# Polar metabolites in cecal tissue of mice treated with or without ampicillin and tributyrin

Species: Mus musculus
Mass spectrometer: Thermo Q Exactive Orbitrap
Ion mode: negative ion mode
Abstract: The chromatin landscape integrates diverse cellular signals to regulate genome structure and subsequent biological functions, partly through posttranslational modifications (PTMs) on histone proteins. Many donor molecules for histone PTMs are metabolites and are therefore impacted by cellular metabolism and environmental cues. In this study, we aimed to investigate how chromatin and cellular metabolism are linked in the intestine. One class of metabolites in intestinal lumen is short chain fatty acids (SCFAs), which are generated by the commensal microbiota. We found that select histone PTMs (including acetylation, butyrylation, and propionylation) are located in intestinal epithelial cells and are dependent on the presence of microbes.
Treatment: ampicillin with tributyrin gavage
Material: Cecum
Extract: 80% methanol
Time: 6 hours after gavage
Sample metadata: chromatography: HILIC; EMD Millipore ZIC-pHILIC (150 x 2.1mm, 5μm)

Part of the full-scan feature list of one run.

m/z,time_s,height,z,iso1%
149.047,504,6.8e4,-,-
144.057,504,6.2e4,-,-
346.119,504,6.1e4,-,-
175.062,504,5.8e4,-,-
177.078,504,5.8e4,-,-
198.078,504,5.5e4,-,-
107.038,504,4.7e4,-,-
213.089,504,4.6e4,-,-
160.052,504,4.6e4,-,-
152.047,504,4.4e4,-,-
202.073,504,4.4e4,-,-
637.142,504,1.6e5,1,32
193.072,505,2.9e5,-,-
393.084,505,1.0e5,-,-
215.104,505,7.7e4,-,-
293.997,505,6.2e4,-,-
296.100,505,6.0e4,-,-
371.098,505,5.8e4,-,-
194.049,507,4.4e4,-,-
483.237,508,4.7e4,1,25
60.978,509,1.4e5,-,-
114.936,509,8.8e4,-,-
60.931,509,4.7e4,-,-
669.306,510,9.4e4,2,71
646.304,510,5.6e4,-,-
651.158,512,7.6e4,1,32
61.008,513,1.3e5,-,-
71.014,515,3.7e5,-,-
190.051,515,9.1e4,-,-
497.240,515,4.4e4,1,28
91.030,517,2.1e5,-,-
122.036,517,1.3e5,-,-
93.009,517,8.3e4,-,-
172.063,517,6.4e4,-,-
94.005,517,6.1e4,-,-
156.067,517,4.6e4,-,-
111.009,519,2.8e5,-,-
61.008,521,1.3e5,-,-
179.035,521,8.9e4,-,-
56.996,521,5.6e4,-,-
72.991,523,1.7e5,-,-
60.977,523,1.6e5,-,-
459.094,523,3.9e5,1,25
528.264,525,2.4e5,1,30
61.009,527,1.5e5,-,-
296.617,528,1.3e5,2,34
100.986,528,5.4e4,-,-
654.301,529,2.1e5,2,67
91.030,530,2.4e5,-,-
66.010,530,1.7e5,-,-
131.036,530,1.4e5,-,-
69.009,530,1.0e5,-,-
114.936,530,7.4e4,-,-
93.010,530,7.2e4,-,-
94.005,530,5.1e4,-,-
177.078,530,4.9e4,-,-
162.067,530,4.8e4,-,-
226.083,530,4.7e4,-,-
84.020,530,4.7e4,-,-
187.062,530,4.6e4,-,-
184.062,530,4.6e4,-,-
116.026,530,4.2e4,-,-
655.304,531,6.3e4,-,-
112.052,532,3.0e5,-,-
160.062,532,1.5e5,-,-
209.067,532,5.1e4,-,-
168.034,532,5.0e4,-,-
173.046,532,4.8e4,-,-
677.304,533,3.9e5,2,68
678.808,535,4.3e4,-,-
111.009,536,2.9e5,-,-
188.056,536,1.7e5,-,-
130.023,536,1.6e5,-,-
114.936,536,7.3e4,-,-
61.008,538,1.6e5,-,-
132.013,540,2.4e5,-,-
163.040,540,6.7e4,-,-
112.040,540,4.3e4,-,-
456.182,540,8.1e4,-,-
72.991,542,1.6e5,-,-
607.131,542,9.2e4,1,29
252.088,544,7.9e4,-,-
226.996,544,7.7e4,-,-
93.009,544,5.2e4,-,-
195.051,544,4.8e4,-,-
215.104,544,4.4e4,-,-
505.099,544,5.6e4,1,26
59.014,546,4.5e5,-,-
215.067,546,1.3e5,-,-
123.902,546,7.4e4,-,-
190.036,548,1.5e5,-,-
173.096,548,9.1e4,-,-
187.109,548,7.8e4,-,-
103.999,548,7.4e4,-,-
338.088,548,5.8e4,-,-
202.109,548,4.2e4,-,-
117.019,550,3.5e5,-,-
130.051,550,3.2e5,-,-
68.014,550,2.0e5,-,-
147.045,550,1.9e5,-,-
61.008,550,1.4e5,-,-
148.052,550,1.1e5,-,-
86.025,550,6.7e4,-,-
105.046,550,5.5e4,-,-
218.067,550,4.6e4,-,-
563.162,550,2.6e5,1,26
65.014,551,3.3e5,-,-
144.103,551,2.6e5,-,-
169.098,551,2.5e5,-,-
66.010,551,2.3e5,-,-
65.998,551,2.1e5,-,-
188.093,551,1.8e5,-,-
60.978,551,1.2e5,-,-
69.009,551,1.2e5,-,-
144.030,551,1.0e5,-,-
134.072,551,7.6e4,-,-
94.005,551,6.2e4,-,-
88.988,551,5.6e4,-,-
67.030,551,5.3e4,-,-
97.041,551,5.0e4,-,-
98.036,551,5.0e4,-,-
94.041,551,4.6e4,-,-
392.120,551,4.5e4,-,-
142.999,553,1.5e5,-,-
100.004,553,7.2e4,-,-
130.051,555,4.4e5,1,9
162.077,555,1.3e5,-,-
61.008,555,1.3e5,-,-
149.046,555,9.4e4,-,-
221.030,555,9.2e4,-,-
116.072,557,1.4e5,-,-
159.068,559,1.5e5,-,-
186.079,559,1.1e5,-,-
236.114,559,8.1e4,-,-
191.057,559,5.5e4,-,-
190.109,559,4.8e4,-,-
146.082,559,4.7e4,-,-
142.051,559,4.6e4,-,-
261.044,559,4.5e4,-,-
164.047,559,4.4e4,-,-
135.068,559,4.3e4,-,-
140.047,559,4.3e4,-,-
159.030,559,4.2e4,-,-
514.673,559,1.5e5,2,50
130.051,561,4.0e5,-,-
72.992,561,2.1e5,-,-
136.052,561,1.7e5,-,-
133.052,561,1.4e5,-,-
61.008,561,1.3e5,-,-
124.052,561,1.3e5,-,-
163.063,561,1.3e5,-,-
81.046,561,8.3e4,-,-
177.078,561,6.8e4,-,-
146.072,561,6.2e4,-,-
198.079,561,6.1e4,-,-
144.057,561,6.0e4,-,-
162.067,561,5.1e4,-,-
172.063,561,5.0e4,-,-
201.088,561,4.4e4,-,-
166.062,561,4.3e4,-,-
132.057,563,4.3e5,1,9
121.052,563,2.1e5,-,-
148.052,563,1.6e5,-,-
157.052,563,1.5e5,-,-
118.041,563,1.4e5,-,-
122.036,563,1.3e5,-,-
125.036,563,1.2e5,-,-
108.020,563,1.2e5,-,-
150.067,563,1.1e5,-,-
173.083,563,8.0e4,-,-
213.089,563,5.1e4,-,-
116.035,563,4.8e4,-,-
513.666,563,1.0e5,-,-
82.041,565,4.0e5,-,-
145.052,565,4.0e5,-,-
281.099,565,4.0e5,1,10
107.045,565,1.8e5,-,-
120.057,565,1.7e5,-,-
131.036,565,1.5e5,-,-
90.010,565,1.4e5,-,-
171.068,565,1.3e5,-,-
112.988,565,7.6e4,-,-
175.063,565,6.9e4,-,-
189.078,565,6.0e4,-,-
62.004,565,4.5e4,-,-
501.666,565,1.3e5,2,45
126.905,567,2.8e5,-,-
66.010,567,2.5e5,-,-
297.119,567,2.0e5,-,-
61.972,567,6.9e4,-,-
491.267,567,6.1e4,1,29
514.168,567,4.9e4,-,-
215.073,569,6.5e4,-,-
131.084,569,6.3e4,-,-
309.112,569,5.8e4,-,-
297.614,569,5.1e4,-,-
514.283,571,6.8e4,1,30
60.017,572,5.2e4,-,-
189.004,572,4.3e4,-,-
575.272,573,8.0e4,2,58
